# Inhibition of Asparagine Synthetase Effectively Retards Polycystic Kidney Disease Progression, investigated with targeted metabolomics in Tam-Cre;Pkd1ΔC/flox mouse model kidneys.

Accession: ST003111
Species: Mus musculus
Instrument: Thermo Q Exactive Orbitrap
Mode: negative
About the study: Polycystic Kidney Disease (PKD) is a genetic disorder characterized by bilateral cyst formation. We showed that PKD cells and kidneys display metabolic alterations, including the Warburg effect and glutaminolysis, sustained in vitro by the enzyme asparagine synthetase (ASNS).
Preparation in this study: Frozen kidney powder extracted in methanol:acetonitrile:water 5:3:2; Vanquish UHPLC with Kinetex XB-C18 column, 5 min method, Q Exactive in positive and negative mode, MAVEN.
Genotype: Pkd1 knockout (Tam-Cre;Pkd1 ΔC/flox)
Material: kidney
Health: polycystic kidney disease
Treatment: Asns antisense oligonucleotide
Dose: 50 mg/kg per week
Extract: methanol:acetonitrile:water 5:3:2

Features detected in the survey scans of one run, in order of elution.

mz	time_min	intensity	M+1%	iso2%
126.965	0.21	5.2e5	-	-
115.051	0.21	3.4e5	-	-
97.041	0.21	2.1e5	-	-
86.025	0.21	1.8e5	-	-
98.025	0.21	3.6e5	-	-
87.009	0.22	8.0e4	-	-
99.020	0.22	1.5e5	-	-
194.906	0.23	3.6e5	-	-
109.041	0.23	1.3e5	-	-
86.025	0.24	2.0e5	-	-
194.906	0.25	3.4e5	-	-
115.051	0.25	3.5e5	-	-
127.001	0.25	2.1e5	-	-
141.017	0.25	5.3e5	-	-
126.965	0.26	5.1e5	-	-
75.009	0.26	4.1e5	-	-
80.917	0.26	4.2e5	-	-
85.004	0.28	1.7e5	-	-
217.003	0.28	4.5e5	-	-
68.014	0.28	3.0e5	-	-
113.036	0.28	1.8e5	-	-
121.030	0.28	9.9e4	-	-
132.923	0.28	8.1e4	-	-
120.032	0.30	1.2e5	-	-
126.965	0.30	5.1e5	-	-
127.001	0.30	2.2e5	-	-
99.020	0.30	1.4e5	-	-
74.025	0.31	3.5e5	-	-
121.030	0.31	9.1e4	-	-
141.017	0.32	5.5e5	-	-
75.009	0.33	4.0e5	-	-
99.020	0.33	1.6e5	-	-
89.024	0.33	1.5e5	-	-
86.025	0.34	2.0e5	-	-
113.036	0.34	1.5e5	-	-
85.004	0.34	1.7e5	-	-
115.040	0.34	9.4e4	-	-
127.001	0.35	2.3e5	-	-
89.024	0.35	1.5e5	-	-
98.025	0.36	3.6e5	-	-
113.036	0.36	1.8e5	7	-
80.917	0.36	4.2e5	-	-
74.025	0.36	3.4e5	-	-
115.051	0.36	3.4e5	-	-
97.041	0.36	2.3e5	-	-
69.009	0.36	1.5e5	-	-
109.041	0.36	1.4e5	-	-
106.041	0.36	9.4e4	-	-
115.040	0.36	8.8e4	-	-
194.906	0.37	3.2e5	-	-
127.001	0.37	2.4e5	-	-
86.025	0.37	1.9e5	-	-
95.025	0.37	8.4e4	-	-
126.965	0.37	5.2e5	-	-
121.030	0.37	8.5e4	-	-
115.076	0.37	7.4e4	-	-
177.968	0.38	1.3e5	-	-
69.009	0.38	1.3e5	-	-
106.041	0.39	8.8e4	-	-
68.014	0.39	2.5e5	-	-
117.929	0.40	1.8e5	-	-
89.024	0.40	1.5e5	-	-
188.972	0.40	6.1e4	-	-
99.020	0.40	1.5e5	5	-
98.025	0.43	3.3e5	-	-
89.024	0.43	1.4e5	-	-
194.906	0.43	2.3e5	-	-
99.020	0.43	1.5e5	-	-
103.004	0.43	7.5e4	-	-
109.041	0.44	1.1e5	-	-
120.032	0.44	1.1e5	-	-
92.025	0.44	7.8e4	-	-
72.009	0.45	1.9e5	-	-
187.010	0.45	1.0e5	-	-
141.017	0.46	5.5e5	-	-
115.051	0.46	3.7e5	-	-
97.041	0.46	2.0e5	-	-
89.024	0.46	1.6e5	-	-
120.032	0.46	1.1e5	7	-
121.030	0.46	9.8e4	-	-
86.025	0.47	2.0e5	-	-
72.009	0.47	1.9e5	-	-
117.929	0.47	1.8e5	-	-
113.036	0.48	1.8e5	-	-
86.025	0.49	1.9e5	-	-
99.020	0.49	1.5e5	-	-
98.025	0.49	3.6e5	-	-
68.014	0.49	2.8e5	-	-
109.041	0.49	1.2e5	7	-
95.025	0.49	8.3e4	-	-
174.992	0.50	7.2e4	-	-
80.917	0.50	4.5e5	-	-
127.001	0.50	2.4e5	-	-
89.024	0.50	1.5e5	-	-
120.032	0.50	1.2e5	-	-
220.960	0.51	1.6e5	8	38
201.026	0.51	1.6e5	-	-
174.955	0.51	1.2e5	-	-
98.025	0.51	3.9e5	-	-
109.041	0.51	1.4e5	-	-
177.968	0.52	1.8e5	-	-
235.974	0.52	6.7e5	-	-
176.970	0.52	6.2e4	-	-
72.009	0.52	2.0e5	-	-
325.558	0.52	1.1e5	-	-
304.037	0.53	1.0e5	-	-
610.113	0.53	6.0e5	24	5
653.155	0.53	2.0e5	27	-
305.551	0.53	1.3e5	-	-
462.067	0.53	8.3e4	-	-
497.065	0.53	7.0e4	-	-
325.520	0.53	6.7e4	-	-
330.493	0.53	6.5e4	-	-
379.050	0.53	5.9e4	-	-
369.590	0.54	2.0e5	34	-
579.027	0.54	1.9e5	17	-
289.068	0.54	1.8e5	-	-
280.450	0.54	9.9e4	-	-
327.072	0.54	7.1e4	-	-
321.040	0.54	6.6e4	-	-
303.083	0.54	6.3e4	-	-
230.530	0.54	3.8e5	-	-
290.945	0.54	3.0e5	-	-
535.084	0.54	2.0e5	54	-
87.009	0.54	1.9e5	-	-
121.030	0.54	1.1e5	-	-
253.998	0.54	1.0e5	-	-
280.949	0.54	9.0e4	-	-
318.512	0.54	7.7e4	-	-
314.927	0.54	6.0e4	-	-
130.965	0.54	5.8e4	-	-
184.955	0.55	2.9e5	-	-
402.995	0.55	2.3e5	-	-
494.886	0.55	1.8e5	-	-
477.141	0.55	1.8e5	48	-
496.881	0.55	1.6e5	-	-
247.438	0.55	1.4e5	-	-
592.854	0.55	1.2e5	-	-
371.538	0.55	1.2e5	-	-
400.827	0.55	1.2e5	-	-
495.884	0.55	1.0e5	-	-
238.987	0.55	1.0e5	-	-
420.956	0.55	7.2e4	-	-
363.878	0.55	7.2e4	-	-
176.028	0.55	6.9e4	-	-
364.876	0.55	6.7e4	-	-
212.901	0.55	6.1e4	-	-
247.937	0.55	6.5e5	-	-
203.947	0.55	4.6e5	-	-
196.885	0.55	3.5e5	-	-
158.939	0.55	1.8e5	-	-
742.068	0.55	1.8e5	-	-
328.943	0.55	1.7e5	-	-
338.989	0.55	1.5e5	-	-
158.960	0.55	1.5e5	-	-
348.900	0.55	1.4e5	-	-
250.932	0.55	1.4e5	-	-
241.002	0.55	1.4e5	-	-
182.995	0.55	1.3e5	-	-
594.849	0.55	1.1e5	-	-
366.889	0.55	1.1e5	-	-
333.028	0.55	9.5e4	-	-
554.123	0.55	8.7e4	-	-
213.899	0.55	6.4e4	-	-
345.905	0.56	5.2e5	10	-
629.135	0.56	3.8e5	29	-
426.507	0.56	3.1e5	32	-
279.937	0.56	2.5e5	-	-
204.051	0.56	2.3e5	-	-
152.986	0.56	2.1e5	-	-
505.989	0.56	1.8e5	-	-
440.961	0.56	1.8e5	-	-
189.004	0.56	1.7e5	-	-
304.061	0.56	1.7e5	-	-
210.992	0.56	1.6e5	-	-
427.505	0.56	1.5e5	-	-
312.953	0.56	1.3e5	-	-
242.891	0.56	1.3e5	-	-
321.013	0.56	1.1e5	-	-
442.053	0.56	9.9e4	-	-
115.076	0.56	8.5e4	-	-
356.062	0.56	8.3e4	-	-
79.957	0.56	8.3e4	-	-
447.959	0.56	8.1e4	-	-
125.024	0.56	7.8e4	-	-
535.037	0.56	7.8e4	-	-
765.032	0.56	7.6e4	-	-
406.992	0.56	7.6e4	-	-
338.066	0.56	7.5e4	-	-
225.007	0.56	7.3e4	-	-
330.033	0.56	7.2e4	-	-
207.956	0.56	7.0e4	-	-
622.069	0.56	6.7e4	-	-
235.987	0.56	6.6e4	-	-
80.965	0.56	6.5e4	-	-
464.856	0.56	6.4e4	-	-
211.987	0.56	6.4e4	-	-
196.923	0.56	7.1e5	-	-
205.035	0.56	6.7e5	9	-
709.112	0.56	5.7e5	25	12
